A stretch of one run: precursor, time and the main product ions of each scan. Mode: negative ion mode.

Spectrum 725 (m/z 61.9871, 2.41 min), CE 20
50-100%: 61.9872
15-50%: 61.9952

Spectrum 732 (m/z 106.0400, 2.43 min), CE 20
50-100%: 106.0400
15-50%: 65.0133
0-15%: 64.0181 79.0289

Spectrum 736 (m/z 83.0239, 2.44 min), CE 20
50-100%: 83.0239
0-15%: 56.0005 61.8879 65.0134 68.0004

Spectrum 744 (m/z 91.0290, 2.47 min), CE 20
50-100%: 74.9896 91.0291
15-50%: 50.0024
0-15%: 59.9661 63.9755 64.0055 64.0181 65.0133 80.0865

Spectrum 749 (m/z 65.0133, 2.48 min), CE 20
50-100%: 65.0133
0-15%: 64.0055 64.9853 65.0405

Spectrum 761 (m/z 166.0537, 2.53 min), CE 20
50-100%: 166.0536
15-50%: 79.9562
0-15%: 80.9640

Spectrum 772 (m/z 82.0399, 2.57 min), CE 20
50-100%: 82.0399
15-50%: 66.0086
0-15%: 54.9265 61.9154 64.0180 65.9973

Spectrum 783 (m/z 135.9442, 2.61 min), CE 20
50-100%: 109.9410
15-50%: 135.9442

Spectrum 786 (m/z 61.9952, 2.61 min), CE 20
50-100%: 61.9872
15-50%: 61.9952

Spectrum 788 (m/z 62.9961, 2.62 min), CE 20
50-100%: 62.9962

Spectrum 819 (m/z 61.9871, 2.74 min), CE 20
50-100%: 61.9872
15-50%: 61.9951

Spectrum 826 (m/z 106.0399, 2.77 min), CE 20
50-100%: 106.0400
15-50%: 65.0133
0-15%: 64.0181 79.0290

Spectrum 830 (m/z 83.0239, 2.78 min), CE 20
50-100%: 83.0239
0-15%: 56.0003 60.0746 65.0133 68.0004

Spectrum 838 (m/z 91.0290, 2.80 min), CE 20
50-100%: 91.0290
15-50%: 50.0024 74.9896
0-15%: 59.9661 61.9437 64.0055 64.0180 65.0133 67.0745

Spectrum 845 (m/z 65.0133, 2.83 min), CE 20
50-100%: 65.0133
0-15%: 64.0055 64.0209

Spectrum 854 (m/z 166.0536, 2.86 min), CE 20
50-100%: 166.0536
15-50%: 79.9562
0-15%: 80.9640

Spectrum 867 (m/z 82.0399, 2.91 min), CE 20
50-100%: 82.0399
15-50%: 66.0086
0-15%: 59.8865 64.0181 65.9973

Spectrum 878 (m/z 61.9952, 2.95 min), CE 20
50-100%: 61.9872
15-50%: 61.9952

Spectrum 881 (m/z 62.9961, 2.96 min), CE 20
50-100%: 62.9962

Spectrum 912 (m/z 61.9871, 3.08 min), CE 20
50-100%: 61.9872
15-50%: 61.9952

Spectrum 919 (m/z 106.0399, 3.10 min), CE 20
50-100%: 106.0400
15-50%: 65.0133
0-15%: 64.0181 79.0291

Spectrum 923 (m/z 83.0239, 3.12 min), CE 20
50-100%: 83.0239
0-15%: 65.0133 68.0004 75.9593

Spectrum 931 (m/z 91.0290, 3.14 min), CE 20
50-100%: 91.0290
15-50%: 50.0024 74.9896
0-15%: 57.9617 59.9661 64.0056 64.0181 75.9611

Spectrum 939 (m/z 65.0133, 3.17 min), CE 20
50-100%: 65.0133
0-15%: 64.0055

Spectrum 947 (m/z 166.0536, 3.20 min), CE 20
50-100%: 166.0536
15-50%: 79.9562
0-15%: 80.9641

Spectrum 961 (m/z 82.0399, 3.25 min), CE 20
50-100%: 82.0399
0-15%: 65.9973 66.0086

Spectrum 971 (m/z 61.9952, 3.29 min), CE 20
50-100%: 61.9872
15-50%: 61.9952

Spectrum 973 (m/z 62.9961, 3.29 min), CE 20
50-100%: 62.9961

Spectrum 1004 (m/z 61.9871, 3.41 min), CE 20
50-100%: 61.9872
15-50%: 61.9952

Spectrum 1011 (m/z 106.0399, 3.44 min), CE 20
50-100%: 106.0400
15-50%: 65.0133
0-15%: 64.0181 79.0290

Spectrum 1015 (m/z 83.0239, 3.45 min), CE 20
50-100%: 83.0239
0-15%: 55.0716 65.0134 66.9580 68.0004

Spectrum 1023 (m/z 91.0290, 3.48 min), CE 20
50-100%: 91.0290
15-50%: 50.0024 74.9896
0-15%: 59.0128 59.9660 64.0181 65.0132 75.9612 86.0177

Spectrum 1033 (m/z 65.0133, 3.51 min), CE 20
50-100%: 65.0133
0-15%: 64.0055

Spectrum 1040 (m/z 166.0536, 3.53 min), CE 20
50-100%: 166.0536
15-50%: 79.9562
0-15%: 80.9640

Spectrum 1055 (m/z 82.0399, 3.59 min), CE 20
50-100%: 82.0399
0-15%: 63.9516 64.0180 65.9973 66.0085

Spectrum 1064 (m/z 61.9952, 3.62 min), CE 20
50-100%: 61.9872
15-50%: 61.9952

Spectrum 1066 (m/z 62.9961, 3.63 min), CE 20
50-100%: 62.9962

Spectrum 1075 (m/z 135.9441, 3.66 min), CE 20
50-100%: 109.9409
15-50%: 135.9442

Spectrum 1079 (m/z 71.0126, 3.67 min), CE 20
50-100%: 71.0127
0-15%: 52.1466 58.0445 61.6389

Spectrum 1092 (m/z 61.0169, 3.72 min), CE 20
50-100%: 60.9919
0-15%: 60.9669

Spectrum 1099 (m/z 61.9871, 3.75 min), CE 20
50-100%: 61.9872
15-50%: 61.9952
0-15%: 61.9615

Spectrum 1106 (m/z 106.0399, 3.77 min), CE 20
50-100%: 106.0400
15-50%: 65.0133
0-15%: 64.0181 79.0290

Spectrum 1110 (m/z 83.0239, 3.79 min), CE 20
50-100%: 83.0239
0-15%: 50.9262 56.0003 63.0546 65.0134 68.0004

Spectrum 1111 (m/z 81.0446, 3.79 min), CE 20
50-100%: 81.0446
15-50%: 65.0133
0-15%: 64.0181 67.8962 69.8798

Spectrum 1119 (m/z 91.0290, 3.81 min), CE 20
50-100%: 91.0291
15-50%: 50.0024 74.9896
0-15%: 59.9662 64.0055 64.0181 65.0134 80.9516

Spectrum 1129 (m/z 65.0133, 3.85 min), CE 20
50-100%: 65.0133
0-15%: 57.9767

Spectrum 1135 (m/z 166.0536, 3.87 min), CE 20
50-100%: 166.0536
15-50%: 79.9562
0-15%: 80.9640

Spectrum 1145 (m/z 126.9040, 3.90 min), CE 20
50-100%: 126.9040
0-15%: 91.0970

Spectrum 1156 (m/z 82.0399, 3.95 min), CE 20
50-100%: 82.0399
15-50%: 66.0086
0-15%: 64.0182 65.9973 70.9316

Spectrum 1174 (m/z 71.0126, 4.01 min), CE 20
50-100%: 71.0127
0-15%: 50.5856 51.1930 55.3968 61.1004 69.2205

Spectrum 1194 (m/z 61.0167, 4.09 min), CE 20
50-100%: 60.9919
0-15%: 60.9676 61.0169

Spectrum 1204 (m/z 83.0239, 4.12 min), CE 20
50-100%: 83.0239
0-15%: 65.0133 65.9626 68.0004

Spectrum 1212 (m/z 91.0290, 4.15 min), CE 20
50-100%: 74.9896 91.0290
15-50%: 50.0024
0-15%: 59.9661 64.0055 64.0181 75.9610

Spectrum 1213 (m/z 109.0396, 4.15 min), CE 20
50-100%: 67.0290
15-50%: 82.0287 109.0396
0-15%: 50.0025 58.0286 64.0182 68.0130 81.0446 106.1385

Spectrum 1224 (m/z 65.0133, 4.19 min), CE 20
50-100%: 65.0133
0-15%: 59.9148

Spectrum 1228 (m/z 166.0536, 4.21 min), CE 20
50-100%: 166.0536
15-50%: 79.9562
0-15%: 80.9641

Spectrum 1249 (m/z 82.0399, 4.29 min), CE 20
50-100%: 82.0399
15-50%: 66.0085
0-15%: 64.0181 65.9973 70.0805 79.0383

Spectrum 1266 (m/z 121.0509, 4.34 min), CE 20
50-100%: 121.0509
15-50%: 93.0334 100.0203

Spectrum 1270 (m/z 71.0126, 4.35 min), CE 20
50-100%: 71.0127
0-15%: 56.2407 56.9207 57.1456 62.7539 63.5854

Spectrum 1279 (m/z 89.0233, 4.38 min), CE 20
50-100%: 89.0233
0-15%: 62.0023 71.0127

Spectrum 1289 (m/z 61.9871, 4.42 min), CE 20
50-100%: 61.9872

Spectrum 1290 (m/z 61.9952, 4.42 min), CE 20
50-100%: 61.9872
0-15%: 61.9615

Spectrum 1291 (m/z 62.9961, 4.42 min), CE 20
50-100%: 62.9962
0-15%: 60.9920

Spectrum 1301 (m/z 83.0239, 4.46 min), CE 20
50-100%: 83.0239
0-15%: 65.0134 68.0004 70.0453 81.0747

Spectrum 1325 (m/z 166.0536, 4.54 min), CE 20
50-100%: 166.0536
15-50%: 79.9562
0-15%: 80.9640

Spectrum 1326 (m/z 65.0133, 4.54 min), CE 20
50-100%: 65.0133
0-15%: 63.0245

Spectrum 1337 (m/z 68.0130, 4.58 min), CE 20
50-100%: 50.0024 68.0130
0-15%: 54.2334 56.7246 61.6847 62.8516 65.9953 65.9974

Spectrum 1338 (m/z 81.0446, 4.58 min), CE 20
50-100%: 81.0447
15-50%: 65.0134
0-15%: 64.0182 69.8863

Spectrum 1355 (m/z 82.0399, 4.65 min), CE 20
50-100%: 82.0399
0-15%: 64.0181 65.9972 66.0068 66.0085

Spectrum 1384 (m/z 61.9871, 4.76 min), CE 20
50-100%: 61.9872
15-50%: 61.9952

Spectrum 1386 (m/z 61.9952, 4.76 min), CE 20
50-100%: 61.9872
15-50%: 61.9952

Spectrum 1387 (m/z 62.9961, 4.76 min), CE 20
50-100%: 62.9962

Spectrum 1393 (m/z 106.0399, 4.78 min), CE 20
50-100%: 106.0400
15-50%: 65.0133
0-15%: 64.0181 79.0289

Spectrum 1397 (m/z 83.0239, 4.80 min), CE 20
50-100%: 83.0239
0-15%: 65.0133 68.0004

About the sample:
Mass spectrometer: Q Exactive
Run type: pooled QC
Method: data-dependent acquisition, negative mode, collision energy 20
Run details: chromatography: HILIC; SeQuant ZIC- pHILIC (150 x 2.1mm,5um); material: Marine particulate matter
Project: Homarine catabolism: Isotope-tracing metabolomics experiments for cruise TN397
